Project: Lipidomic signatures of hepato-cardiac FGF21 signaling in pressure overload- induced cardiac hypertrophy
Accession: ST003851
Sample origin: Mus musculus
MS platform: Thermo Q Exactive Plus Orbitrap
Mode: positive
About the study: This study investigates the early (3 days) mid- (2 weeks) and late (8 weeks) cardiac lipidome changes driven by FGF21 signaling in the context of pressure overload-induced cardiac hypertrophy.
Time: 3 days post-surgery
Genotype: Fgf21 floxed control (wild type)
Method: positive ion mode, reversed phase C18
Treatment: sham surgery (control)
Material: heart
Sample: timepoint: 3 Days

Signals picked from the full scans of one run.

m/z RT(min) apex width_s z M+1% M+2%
320.2059 6.14 8.3e4 32 - - -
352.2321 6.14 7.8e4 14 - - -
194.1172 6.16 3.9e5 57 - - -
798.5035 6.16 2.2e5 8 1 46 -
814.6044 6.16 2.0e5 7 1 47 -
418.2791 6.16 1.1e5 12 - - -
696.4867 6.16 1.1e5 4 - - -
360.2372 6.16 9.7e4 15 - - -
332.2060 6.16 8.3e4 19 - - -
601.5185 6.18 8.6e5 6 1 39 -
812.5189 6.18 6.8e5 8 1 50 -
714.5429 6.18 2.9e5 10 1 55 -
563.5029 6.18 2.4e5 6 - - -
589.5186 6.18 1.9e5 9 - - -
718.5832 6.18 1.6e5 4 - - -
960.7328 6.18 1.5e5 6 - - -
502.3152 6.18 1.3e5 12 - - -
339.2885 6.18 1.3e5 10 - - -
463.9912 6.18 1.2e5 6 - - -
424.3622 6.18 1.2e5 51 - - -
230.2473 6.18 1.1e5 51 - - -
208.1328 6.18 9.3e4 24 - - -
388.2684 6.18 9.0e4 30 - - -
446.3104 6.18 8.5e4 14 - - -
746.5121 6.20 1.7e6 8 - - -
766.5742 6.20 1.4e6 7 - - -
566.2872 6.20 8.2e5 8 - - -
740.5592 6.20 8.0e5 14 1 57 -
762.5055 6.20 4.4e5 7 1 48 -
851.5895 6.20 3.8e5 5 - - -
893.6360 6.20 3.7e5 6 - - -
865.6039 6.20 3.7e5 7 1 78 -
695.9859 6.20 3.5e5 6 - - -
748.5146 6.20 2.8e5 5 - - -
649.5182 6.20 2.8e5 6 - - -
513.8420 6.20 1.6e5 31 - - -
460.2682 6.20 1.5e5 13 - - -
374.2529 6.20 1.3e5 15 - - -
290.2681 6.20 1.3e5 50 - - -
625.5188 6.20 1.1e5 12 - - -
167.1176 6.20 1.0e5 55 - - -
432.2947 6.20 8.6e4 49 - - -
402.2842 6.20 8.2e4 49 - - -
820.5810 6.24 1.7e6 7 1 39 -
584.2971 6.24 1.3e6 7 - - -
823.5577 6.24 9.7e5 7 - - -
690.5435 6.24 2.6e5 7 1 51 -
525.0443 6.27 4.5e5 9 - - -
201.7631 6.30 1.4e6 7 - - -
911.5593 6.30 1.1e6 6 - - -
805.8084 6.33 8.0e5 10 2 117 -
201.5144 6.33 4.6e5 10 - - -
188.1078 6.33 3.0e5 10 - - -
791.5780 6.35 1.7e6 18 - - -
807.3156 6.35 1.3e6 9 1 56 -
805.5756 6.35 8.9e5 9 - - -
202.0163 6.35 5.3e5 8 - - -
560.9013 6.35 4.6e5 12 - - -
806.8253 6.37 8.4e5 11 - - -
226.1193 6.37 3.3e5 10 - - -
756.5541 6.40 1.4e6 20 - - -
201.7630 6.40 1.3e6 5 - - -
716.5579 6.40 8.8e5 17 - - -
788.5234 6.42 7.4e5 11 - - -
718.5366 6.44 5.1e5 8 1 46 -
1238.8088 6.44 2.9e5 4 - - -
566.2872 6.44 2.7e5 6 - - -
820.5823 6.46 1.1e6 14 1 63 -
184.1805 6.46 1.5e5 20 - - -
305.3022 6.46 1.4e5 5 - - -
329.0041 6.46 1.3e5 6 - - -
829.5534 6.48 1.7e6 10 - - -
817.5901 6.48 4.6e5 9 - - -
844.5214 6.48 4.3e5 8 - - -
637.4779 6.48 2.9e5 7 2 97 -
1251.3158 6.48 2.0e5 9 - - -
204.9814 6.48 1.5e5 10 - - -
214.2273 6.48 1.2e5 18 - - -
153.0907 6.48 1.1e5 6 - - -
175.1227 6.48 1.1e5 15 - - -
781.5575 6.49 5.0e5 10 - - -
238.2271 6.49 1.5e5 9 - - -
167.1176 6.49 1.1e5 15 - - -
577.5181 6.51 3.9e5 11 1 46 -
204.8545 6.51 3.4e5 11 - - -
814.5354 6.51 2.4e5 9 - - -
204.9771 6.51 2.0e5 9 - - -
776.5594 6.51 2.0e5 11 - - -
204.9747 6.51 1.2e5 13 - - -
205.1052 6.51 1.1e5 8 - - -
760.5840 6.51 1.0e5 11 - - -
167.1539 6.53 1.0e6 5 - - -
169.1695 6.53 8.8e5 12 - - -
829.5349 6.53 2.6e5 11 - - -
204.8519 6.53 2.1e5 12 - - -
773.5790 6.53 2.0e5 8 - - -
344.2270 6.53 1.8e5 15 - - -
204.9830 6.53 1.8e5 5 - - -
208.2703 6.53 1.5e5 6 - - -
1250.8151 6.53 1.4e5 5 - - -
